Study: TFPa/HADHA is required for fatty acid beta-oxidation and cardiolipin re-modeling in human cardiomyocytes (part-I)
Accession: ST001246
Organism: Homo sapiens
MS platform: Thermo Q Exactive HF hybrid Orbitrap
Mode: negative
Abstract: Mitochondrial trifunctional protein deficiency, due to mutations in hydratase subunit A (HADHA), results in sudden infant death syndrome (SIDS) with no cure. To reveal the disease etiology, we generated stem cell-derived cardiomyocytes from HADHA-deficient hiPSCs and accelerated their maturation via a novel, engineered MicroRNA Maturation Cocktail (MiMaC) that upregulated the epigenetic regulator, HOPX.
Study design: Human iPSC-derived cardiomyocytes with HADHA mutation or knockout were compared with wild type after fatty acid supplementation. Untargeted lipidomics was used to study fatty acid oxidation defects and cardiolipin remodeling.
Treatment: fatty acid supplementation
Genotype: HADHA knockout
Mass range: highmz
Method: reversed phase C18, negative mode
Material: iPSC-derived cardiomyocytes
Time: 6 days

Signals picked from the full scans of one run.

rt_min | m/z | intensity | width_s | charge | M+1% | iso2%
12.38 | 1404.4843 | 2.0e4 | 3 | 1 | 82 | -
12.38 | 1447.1732 | 2.0e4 | 13 | - | - | -
12.38 | 1324.3370 | 1.9e4 | 3 | 1 | 112 | -
12.38 | 1384.3991 | 1.8e4 | 8 | - | - | -
12.38 | 1314.3231 | 1.8e4 | 6 | 1 | 83 | 63
12.38 | 1341.3473 | 1.8e4 | 5 | 1 | 119 | -
12.38 | 1869.5708 | 1.7e4 | 15 | 1 | 63 | -
12.38 | 1644.4828 | 1.7e4 | 1 | 1 | 125 | 81
12.38 | 1652.2707 | 1.7e4 | 1 | - | - | -
12.38 | 1256.2820 | 4.6e4 | 4 | - | - | -
12.38 | 1356.3698 | 2.0e4 | 5 | - | - | -
12.38 | 1547.2122 | 1.9e4 | 1 | 1 | 126 | 97
12.38 | 1506.5671 | 1.8e4 | 5 | - | - | -
12.38 | 1363.4409 | 1.8e4 | 4 | - | - | -
12.38 | 1628.3494 | 1.8e4 | 18 | - | - | -
12.38 | 1227.2822 | 1.7e4 | 2 | - | - | -
12.40 | 1369.3782 | 2.0e4 | 5 | - | - | -
12.40 | 1383.3925 | 1.9e4 | 6 | - | - | -
12.40 | 1284.3125 | 4.7e4 | 5 | - | - | -
12.40 | 1216.2438 | 4.3e4 | 5 | 1 | 80 | 69
12.40 | 1202.2284 | 3.1e4 | 5 | 1 | 74 | 57
12.40 | 1249.2574 | 2.6e4 | 4 | 1 | 38 | -
12.40 | 1432.5152 | 2.5e4 | 4 | 1 | 106 | -
12.40 | 1271.2996 | 5.9e4 | 5 | - | - | -
12.40 | 1257.2841 | 4.4e4 | 5 | - | - | -
12.40 | 1406.5010 | 3.1e4 | 5 | 1 | 98 | 41
12.40 | 1234.2396 | 2.0e4 | 4 | 1 | 98 | -
12.40 | 1382.3886 | 2.0e4 | 5 | - | - | -
12.40 | 1268.3291 | 1.8e4 | 4 | 1 | 89 | -
12.43 | 1312.3440 | 6.5e4 | 3 | - | - | -
12.43 | 1244.2730 | 5.7e4 | 4 | - | - | -
12.43 | 1285.3146 | 5.4e4 | 5 | - | - | -
12.43 | 1712.8625 | 4.5e4 | 5 | 1 | 129 | -
12.43 | 1298.3282 | 4.5e4 | 4 | 1 | 98 | -
12.43 | 1726.8781 | 4.4e4 | 5 | 1 | 123 | -
12.43 | 1272.3035 | 4.3e4 | 7 | - | - | -
12.43 | 1248.2547 | 3.3e4 | 4 | - | - | -
12.43 | 1502.2088 | 3.2e4 | 6 | - | - | -
12.43 | 1262.2710 | 3.0e4 | 4 | 1 | 78 | -
12.43 | 1699.8496 | 2.9e4 | 6 | 1 | 59 | -
12.43 | 1448.5483 | 2.8e4 | 5 | - | - | -
12.43 | 1868.5715 | 2.7e4 | 14 | - | - | -
12.43 | 1475.5649 | 2.7e4 | 3 | - | - | -
12.43 | 1231.2625 | 2.5e4 | 5 | 1 | 72 | 39
12.43 | 1276.2858 | 2.3e4 | 4 | - | - | -
12.43 | 1296.3557 | 2.3e4 | 3 | 1 | 102 | -
12.43 | 1588.2804 | 2.2e4 | 6 | - | - | -
12.43 | 1366.3874 | 2.1e4 | 2 | 1 | 90 | -
12.43 | 1420.5166 | 2.1e4 | 4 | 1 | 79 | -
12.43 | 1851.5611 | 2.1e4 | 15 | - | - | -
12.43 | 1462.5631 | 2.0e4 | 4 | - | - | -
12.43 | 1334.4051 | 1.7e4 | 3 | 1 | 112 | -
12.43 | 1728.3552 | 1.7e4 | 18 | - | - | -
12.43 | 1398.4206 | 1.7e4 | 4 | - | - | -
12.43 | 1440.4651 | 1.7e4 | 4 | - | - | -
12.43 | 1547.2363 | 2.6e4 | 7 | - | - | -
12.43 | 1435.5335 | 2.3e4 | 7 | 1 | 46 | -
12.43 | 1219.2419 | 1.9e4 | 5 | - | - | -
12.43 | 1411.4231 | 1.7e4 | 7 | - | - | -
12.43 | 1326.3584 | 5.0e4 | 4 | - | - | -
12.43 | 1245.2783 | 4.4e4 | 4 | 1 | 81 | 48
12.43 | 1728.8865 | 4.0e4 | 7 | - | - | -
12.43 | 1305.3198 | 2.6e4 | 4 | - | - | -
12.43 | 1476.5775 | 2.6e4 | 4 | - | - | -
12.43 | 1698.8468 | 2.3e4 | 8 | - | - | -
12.43 | 1302.3195 | 2.2e4 | 3 | - | - | -
12.43 | 1474.5637 | 2.2e4 | 3 | - | - | -
12.43 | 1277.2892 | 2.1e4 | 4 | - | - | -
12.44 | 1225.3257 | 7.3e4 | 4 | - | - | -
12.44 | 1313.3458 | 6.9e4 | 4 | - | - | -
12.44 | 1258.2893 | 5.2e4 | 4 | 1 | 89 | 77
12.44 | 1290.3014 | 3.9e4 | 3 | 1 | 78 | -
12.44 | 1714.8706 | 3.8e4 | 7 | 1 | 41 | -
12.44 | 1449.5526 | 2.7e4 | 4 | 1 | 47 | -
12.44 | 1273.3078 | 2.6e4 | 4 | - | - | -
12.44 | 1848.5559 | 2.6e4 | 20 | - | - | -
12.44 | 1745.3722 | 2.1e4 | 22 | - | - | -
12.44 | 1310.3760 | 2.0e4 | 3 | - | - | -
12.44 | 1439.4590 | 1.8e4 | 4 | - | - | -
12.44 | 1467.4888 | 1.8e4 | 4 | - | - | -
12.45 | 1274.3058 | 2.0e4 | 4 | 1 | 60 | -
12.45 | 1340.3730 | 4.2e4 | 4 | - | - | -
12.45 | 1304.3176 | 3.3e4 | 3 | - | - | -
12.45 | 1338.4012 | 2.0e4 | 4 | - | - | -
12.45 | 1516.6107 | 1.8e4 | 3 | - | - | -
12.46 | 1517.6137 | 2.1e4 | 4 | - | - | -
12.47 | 1314.3494 | 4.1e4 | 6 | 1 | 69 | 49
12.47 | 1352.4211 | 1.9e4 | 4 | 1 | 82 | -
12.47 | 1354.3901 | 6.5e4 | 4 | 1 | 102 | 75
12.47 | 1327.3608 | 5.3e4 | 5 | - | - | -
12.47 | 1368.4039 | 4.7e4 | 5 | 1 | 110 | -
12.47 | 1341.3753 | 4.4e4 | 4 | - | - | -
12.47 | 1754.9097 | 4.1e4 | 5 | 1 | 127 | 82
12.47 | 1332.3479 | 3.3e4 | 3 | 1 | 94 | 41
12.47 | 1490.5940 | 2.4e4 | 5 | 1 | 104 | 44
12.47 | 1518.6238 | 2.2e4 | 6 | 1 | 88 | 47
12.47 | 1268.3754 | 2.1e4 | 3 | - | - | -
12.47 | 1318.3324 | 2.0e4 | 4 | 1 | 101 | -
12.47 | 1362.2694 | 2.0e4 | 2 | 1 | 101 | 48
12.47 | 1559.6598 | 2.0e4 | 4 | - | - | -
12.47 | 1339.4053 | 2.0e4 | 3 | - | - | -
12.47 | 1226.3302 | 1.9e4 | 3 | - | - | -
12.47 | 1504.6070 | 1.8e4 | 7 | 1 | 82 | 46
12.47 | 1579.9810 | 1.7e4 | 23 | - | - | -
12.47 | 1286.3188 | 6.1e4 | 4 | 1 | 80 | 55
12.47 | 1300.3355 | 5.3e4 | 4 | 1 | 91 | 67
12.47 | 1769.9280 | 5.2e4 | 7 | - | - | -
12.47 | 1346.3648 | 2.8e4 | 4 | 1 | 90 | 33
12.47 | 1982.6646 | 2.2e4 | 13 | 1 | 76 | -
12.47 | 1477.5802 | 2.1e4 | 7 | - | - | -
12.47 | 1394.4688 | 1.9e4 | 4 | - | - | -
12.47 | 1380.4467 | 1.9e4 | 3 | - | - | -
12.47 | 1408.4332 | 1.7e4 | 3 | 1 | 89 | -
12.48 | 1740.8941 | 2.1e4 | 6 | 1 | 124 | 88
12.48 | 1331.3629 | 2.0e4 | 7 | - | - | -
12.48 | 1426.4491 | 1.9e4 | 5 | - | - | -
12.48 | 1452.4689 | 1.8e4 | 7 | 1 | 101 | -
12.48 | 1494.5137 | 1.7e4 | 4 | - | - | -
12.50 | 1396.4386 | 6.2e4 | 4 | 1 | 109 | -
12.50 | 1328.3650 | 5.5e4 | 5 | 1 | 79 | 72
12.50 | 1382.4190 | 3.7e4 | 4 | 1 | 113 | -
12.50 | 1770.9335 | 3.5e4 | 5 | 1 | 52 | -
12.50 | 1344.3856 | 3.5e4 | 4 | 1 | 70 | -
12.50 | 1560.6702 | 2.2e4 | 6 | 1 | 74 | -
12.50 | 1381.4514 | 1.9e4 | 3 | - | - | -
12.51 | 1342.3812 | 5.7e4 | 4 | - | - | -
12.51 | 1410.4499 | 4.7e4 | 5 | 1 | 116 | -
12.51 | 1394.2958 | 4.6e4 | 2 | 1 | 90 | 53
12.51 | 1768.9254 | 3.9e4 | 8 | - | - | -
12.51 | 1374.3946 | 3.5e4 | 3 | 1 | 82 | 41
12.51 | 1388.4117 | 3.1e4 | 4 | - | - | -
12.51 | 1357.3999 | 2.7e4 | 6 | 1 | 70 | 46
12.51 | 1360.3783 | 2.3e4 | 2 | 1 | 78 | 39
12.51 | 1373.4109 | 2.2e4 | 5 | - | - | -
12.51 | 1532.6403 | 2.2e4 | 6 | 1 | 102 | 59
12.51 | 1380.2825 | 2.1e4 | 2 | - | - | -
12.51 | 1436.5084 | 1.8e4 | 4 | - | - | -
12.51 | 1370.4108 | 5.2e4 | 6 | - | - | -
12.51 | 1343.3872 | 4.4e4 | 3 | - | - | -
12.51 | 1296.4024 | 2.4e4 | 3 | - | - | -
12.51 | 1389.4128 | 2.3e4 | 4 | 1 | 49 | -
12.51 | 1381.2855 | 2.3e4 | 2 | 1 | 50 | -
12.51 | 1310.4212 | 2.0e4 | 4 | - | - | -
12.51 | 1282.3813 | 1.9e4 | 3 | - | - | -
12.51 | 1574.6879 | 1.9e4 | 5 | - | - | -
12.51 | 1422.4930 | 1.9e4 | 4 | 1 | 97 | -
12.53 | 1438.4848 | 5.8e4 | 4 | 1 | 100 | 63
12.53 | 1384.4254 | 4.6e4 | 5 | 1 | 83 | 62
12.53 | 1452.4967 | 4.1e4 | 5 | 1 | 107 | -
12.53 | 1398.4421 | 4.0e4 | 7 | 1 | 67 | 43
12.53 | 1371.4161 | 4.0e4 | 5 | 1 | 82 | -
12.53 | 1797.9605 | 3.7e4 | 7 | 1 | 71 | -
12.53 | 1424.4672 | 3.6e4 | 5 | 1 | 102 | -
12.53 | 1416.4425 | 3.2e4 | 4 | 1 | 73 | 41
12.53 | 1431.4613 | 2.4e4 | 3 | - | - | -
12.53 | 1402.4242 | 1.8e4 | 4 | 1 | 85 | 42
12.53 | 1464.5431 | 1.7e4 | 4 | - | - | -
12.54 | 1412.4581 | 4.1e4 | 7 | - | - | -
12.54 | 1810.9731 | 2.7e4 | 8 | 1 | 153 | -
12.54 | 1783.9458 | 2.1e4 | 5 | - | - | -
12.54 | 1415.4573 | 1.7e4 | 7 | - | - | -
12.56 | 1466.5148 | 3.1e4 | 5 | 1 | 103 | -
12.56 | 1796.9571 | 2.7e4 | 7 | - | - | -
12.56 | 1338.4492 | 2.0e4 | 3 | 1 | 62 | -
12.56 | 1465.5433 | 1.7e4 | 4 | - | - | -
12.56 | 1362.4703 | 1.2e5 | 5 | 1 | 99 | 57
12.56 | 1351.4651 | 5.9e4 | 3 | 1 | 29 | 11
12.56 | 1480.5320 | 4.1e4 | 5 | 1 | 103 | 71
12.56 | 1413.4629 | 3.3e4 | 5 | 1 | 70 | -
12.56 | 1426.4707 | 3.2e4 | 7 | - | - | -
12.56 | 1494.5453 | 3.1e4 | 5 | - | - | -
12.56 | 1441.4909 | 2.0e4 | 9 | - | - | -
12.56 | 1428.4724 | 2.4e4 | 7 | 1 | 70 | 102
12.59 | 1495.5475 | 3.6e4 | 6 | - | - | -
12.59 | 1458.4893 | 2.1e4 | 5 | 1 | 94 | 36
12.59 | 1454.5042 | 3.5e4 | 7 | 1 | 79 | -
12.59 | 1522.5799 | 3.7e4 | 5 | 1 | 114 | -
12.59 | 1508.5628 | 2.7e4 | 5 | 1 | 119 | -
12.59 | 1841.0157 | 2.2e4 | 6 | - | - | -
12.59 | 1472.5078 | 2.0e4 | 5 | 1 | 81 | -
12.59 | 1427.4773 | 2.6e4 | 4 | - | - | -
12.61 | 1406.5254 | 5.7e4 | 5 | - | - | -
12.61 | 1839.0056 | 2.1e4 | 7 | - | - | -
12.61 | 1853.0196 | 2.1e4 | 7 | - | - | -
12.61 | 1471.5238 | 1.7e4 | 4 | - | - | -
12.61 | 1421.5447 | 4.7e4 | 4 | - | - | -
12.61 | 1468.5174 | 3.4e4 | 7 | - | - | -
12.61 | 1456.5065 | 2.7e4 | 7 | 1 | 58 | -
12.61 | 1407.5289 | 2.3e4 | 4 | - | - | -
12.62 | 1404.5171 | 1.0e5 | 5 | 1 | 103 | -
12.62 | 1840.0073 | 3.3e4 | 7 | - | - | -
12.62 | 1524.5846 | 3.1e4 | 5 | 1 | 62 | -
12.62 | 1536.5934 | 3.0e4 | 5 | 1 | 119 | 90
12.62 | 1854.0220 | 2.9e4 | 8 | 1 | 84 | 39
12.62 | 1483.5391 | 2.1e4 | 7 | 1 | 64 | -
12.62 | 1446.5649 | 8.2e4 | 4 | 1 | 105 | 64
12.62 | 1496.5513 | 3.3e4 | 5 | 1 | 74 | 57
12.62 | 1564.6261 | 3.0e4 | 5 | 1 | 117 | 82
12.62 | 1510.5652 | 2.9e4 | 5 | 1 | 71 | 61
12.62 | 1550.6122 | 2.8e4 | 5 | 1 | 107 | 77
